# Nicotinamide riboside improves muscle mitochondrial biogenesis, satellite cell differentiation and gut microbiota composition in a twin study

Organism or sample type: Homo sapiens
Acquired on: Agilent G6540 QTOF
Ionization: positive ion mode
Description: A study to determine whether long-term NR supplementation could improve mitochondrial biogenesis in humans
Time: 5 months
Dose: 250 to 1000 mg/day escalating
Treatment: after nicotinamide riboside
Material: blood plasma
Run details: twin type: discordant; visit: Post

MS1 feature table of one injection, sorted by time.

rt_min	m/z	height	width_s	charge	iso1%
12.14	367.377	5.5e2	4	-	-
12.14	193.144	5.5e2	10	-	-
12.14	318.025	4.8e2	14	-	-
12.14	147.091	4.4e2	4	-	-
12.14	226.123	4.0e2	8	-	-
12.14	392.341	4.0e2	7	-	-
12.15	325.202	6.9e2	4	-	-
12.15	255.206	4.9e2	24	-	-
12.15	453.344	4.7e2	16	-	-
12.16	279.160	5.2e2	2	-	-
12.17	659.518	4.9e2	4	-	-
12.17	169.086	4.0e2	10	-	-
12.17	364.141	4.0e2	6	-	-
12.18	238.188	4.0e2	7	-	-
12.19	171.149	6.8e2	10	-	-
12.20	364.308	7.1e2	12	-	-
12.20	127.085	6.5e2	23	-	-
12.20	313.329	5.8e2	13	-	-
12.20	186.930	4.6e2	11	-	-
12.21	440.357	6.5e2	2	-	-
12.21	172.133	4.9e2	22	-	-
12.21	346.131	4.6e2	8	-	-
12.21	290.104	4.0e2	11	-	-
12.22	213.144	1.0e3	24	-	-
12.22	138.102	5.3e2	17	-	-
12.22	133.075	4.4e2	3	-	-
12.22	267.176	4.4e2	6	-	-
12.23	428.381	5.4e2	7	-	-
12.24	280.235	5.2e2	3	-	-
12.24	182.962	4.6e2	9	-	-
12.24	226.118	4.6e2	6	-	-
12.25	213.196	8.3e2	27	-	-
12.25	128.115	5.8e2	6	-	-
12.25	563.467	5.6e2	11	-	-
12.26	208.169	6.9e2	15	-	-
12.26	688.518	5.1e2	7	-	-
12.26	349.294	4.5e2	8	-	-
12.27	283.174	5.6e2	12	-	-
12.27	294.251	4.6e2	18	-	-
12.27	408.332	4.5e2	6	-	-
